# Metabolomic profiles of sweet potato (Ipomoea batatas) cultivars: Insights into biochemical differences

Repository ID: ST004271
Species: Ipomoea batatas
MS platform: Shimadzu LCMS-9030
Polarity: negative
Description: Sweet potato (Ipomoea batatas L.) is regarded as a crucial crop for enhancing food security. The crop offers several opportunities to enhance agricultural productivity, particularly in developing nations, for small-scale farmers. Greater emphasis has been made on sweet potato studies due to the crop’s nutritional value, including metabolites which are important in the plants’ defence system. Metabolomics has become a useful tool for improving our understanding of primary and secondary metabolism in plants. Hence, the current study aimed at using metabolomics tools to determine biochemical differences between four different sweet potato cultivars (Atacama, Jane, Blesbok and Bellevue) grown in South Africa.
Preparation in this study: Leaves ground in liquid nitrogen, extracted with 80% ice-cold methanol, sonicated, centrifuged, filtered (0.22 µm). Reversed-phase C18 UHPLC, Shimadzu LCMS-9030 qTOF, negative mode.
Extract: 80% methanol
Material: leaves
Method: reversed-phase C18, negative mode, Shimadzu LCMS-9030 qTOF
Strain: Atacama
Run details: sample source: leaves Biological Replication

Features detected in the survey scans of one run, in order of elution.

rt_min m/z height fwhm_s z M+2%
7.32 545.2299 1.0e4 18 - -
7.32 447.5249 9.1e3 9 - -
7.32 448.7655 4.5e3 15 - -
7.33 447.8014 1.0e4 14 3 -
7.33 448.0141 7.3e3 14 - -
7.33 447.9191 6.6e3 13 - -
7.33 588.1801 5.3e3 15 1 -
7.33 447.6716 9.7e3 11 - -
7.33 447.7765 9.7e3 12 - -
7.33 448.6912 6.7e3 11 - -
7.33 448.5908 4.8e3 13 - -
7.33 448.2562 4.5e5 15 1 3
7.33 547.1782 1.5e5 13 1 -
7.34 447.8498 9.6e3 12 - -
7.35 447.6234 1.0e4 8 - -
7.35 447.8228 9.4e3 13 - -
7.36 447.3135 4.0e4 13 - -
7.36 918.4990 1.6e4 12 - -
7.36 447.7250 1.2e4 14 - -
7.36 447.9902 6.7e3 9 - -
7.36 447.6977 1.1e4 8 - -
7.36 448.7930 5.8e3 12 - -
7.36 448.6190 5.0e3 15 - -
7.37 895.5133 1.0e5 11 1 15
7.37 279.1691 4.0e4 13 - -
7.37 447.9666 7.3e3 14 - -
7.37 447.5936 8.5e3 9 - -
7.37 280.2366 5.6e3 11 - -
7.38 869.4976 8.3e4 14 - -
7.38 447.8945 9.4e3 8 - -
7.38 447.9425 8.3e3 7 - -
7.38 448.0667 6.2e3 11 - -
7.38 917.4954 3.1e4 12 - -
7.38 478.2949 8.1e3 11 - -
7.38 448.7412 6.4e3 13 - -
7.38 919.5016 5.1e3 12 - -
7.39 870.5010 3.8e4 14 - -
7.39 447.1823 6.0e3 1 - -
7.39 891.4798 2.5e4 16 1 -
7.39 279.2333 2.3e4 11 - -
7.39 447.6493 6.6e3 6 - -
7.41 871.5041 1.1e4 15 - -
7.41 185.0220 7.0e3 13 - -
7.44 819.5286 7.0e3 24 - -
7.45 447.5587 7.4e3 4 - -
7.46 435.2527 1.4e4 13 - -
7.47 339.2005 1.9e4 14 1 10
7.50 421.7714 4.8e3 6 - -
7.51 522.1649 2.4e4 16 - -
7.51 843.4820 3.2e4 8 1 -
7.52 421.2372 6.4e5 20 1 -
7.52 521.1625 6.7e4 16 - -
7.52 421.7150 6.0e3 5 - -
7.52 421.6693 5.2e3 7 3 -
7.53 865.4638 1.3e4 9 1 -
7.53 421.6968 4.9e3 7 - -
7.54 519.2142 7.0e3 16 - -
7.55 540.1367 4.9e3 18 - -
7.58 489.2245 2.0e4 10 - -
7.60 490.2279 4.9e3 11 - -
7.61 398.1330 5.3e3 4 1 37
7.61 379.1590 5.8e3 5 - -
7.61 134.8944 5.0e3 22 - -
7.62 715.3717 7.2e3 6 1 14
7.63 279.1658 5.9e3 2 - -
7.64 845.4972 1.4e4 5 - -
7.64 893.4945 6.4e3 5 1 -
7.65 871.5108 1.1e4 6 1 -
7.65 867.4793 9.4e3 5 1 -
7.66 523.1779 3.8e4 8 1 14
7.66 847.5126 1.9e4 7 1 -
7.66 846.5007 6.8e3 5 - -
7.66 542.1498 5.1e3 5 - -
7.67 423.2527 5.9e5 14 1 5
7.68 255.1735 1.6e4 6 - -
7.68 255.2332 8.4e3 9 - -
7.69 491.2402 2.4e4 15 - -
7.69 521.2298 6.6e3 12 - -
7.71 492.2436 6.1e3 14 1 -
7.72 473.2684 5.1e3 7 1 -
7.74 255.1751 1.3e4 4 - -
7.84 355.1588 5.8e3 7 - -
7.86 281.1879 6.8e3 1 - -
7.87 517.2560 1.5e4 13 - -
7.87 449.2683 3.2e5 14 1 4
7.87 549.1940 1.1e4 9 1 23
7.88 281.1839 6.8e3 4 - -
8.00 619.2579 1.0e4 8 1 -
8.00 959.5978 1.9e4 11 1 20
8.03 100.9332 6.6e3 39 - -
8.03 409.3122 5.3e3 7 - -
8.04 685.4828 2.7e4 44 1 11
8.04 709.4830 1.7e4 51 1 23
8.04 683.4674 1.3e4 42 1 -
8.04 949.5690 5.6e3 10 - -
8.08 515.2792 7.6e3 13 1 -
8.09 115.9204 9.1e3 40 - -
8.09 116.9280 8.0e3 88 - -
8.10 443.2484 8.2e3 4 1 -
8.13 591.2628 2.5e4 5 - -
8.14 592.2659 1.0e4 5 1 -
8.16 709.3376 6.8e3 13 - -
8.17 475.2843 1.3e4 13 - -
8.20 403.2861 4.7e3 6 - -
8.22 474.2870 5.8e3 9 - -
8.23 473.2836 1.8e4 11 - -
8.28 831.5050 4.8e3 25 - -
8.50 872.5221 7.9e3 18 1 27
8.51 786.5757 1.2e4 18 - -
8.52 787.5791 6.3e3 17 1 -
8.52 776.5468 7.0e3 19 - -
8.59 383.1900 4.9e3 8 1 -
8.79 451.2837 8.2e3 20 - -
8.82 477.2995 1.0e4 11 - -
8.89 410.3153 1.0e4 6 1 -
8.91 409.3119 3.1e4 8 - -
9.05 431.3173 1.9e4 6 1 -
9.30 736.4940 4.9e3 18 - -
9.42 355.3222 8.3e3 7 - -
9.53 756.5287 5.7e3 6 1 18
10.16 971.5528 2.5e4 8 1 53
10.16 935.5758 1.0e4 7 1 -
10.17 981.5815 9.4e4 8 1 19
10.35 845.4930 1.3e4 14 - -
10.35 751.5166 8.3e3 14 1 8
10.36 759.5475 4.2e4 14 - -
10.36 713.5419 1.3e4 14 1 -
10.36 826.5317 7.5e3 14 - -
10.37 748.5154 4.8e4 14 1 45
10.37 712.5386 2.8e4 14 - -
10.37 846.4949 5.1e3 14 1 12
10.37 844.4906 2.3e4 14 - -
10.37 810.5153 5.8e3 15 - -
10.37 758.5442 9.1e4 14 - -
10.37 860.6488 5.0e3 20 - -
10.38 760.5503 1.2e4 14 - -
10.62 819.5282 6.1e3 8 1 19
11.07 983.5970 5.9e3 9 - -
11.66 326.8304 4.8e3 16 - -
11.68 190.9283 1.2e4 29 - -
11.69 146.9382 8.1e3 28 - -
11.70 336.8591 9.8e3 17 - -
11.72 308.8638 5.8e3 19 - -
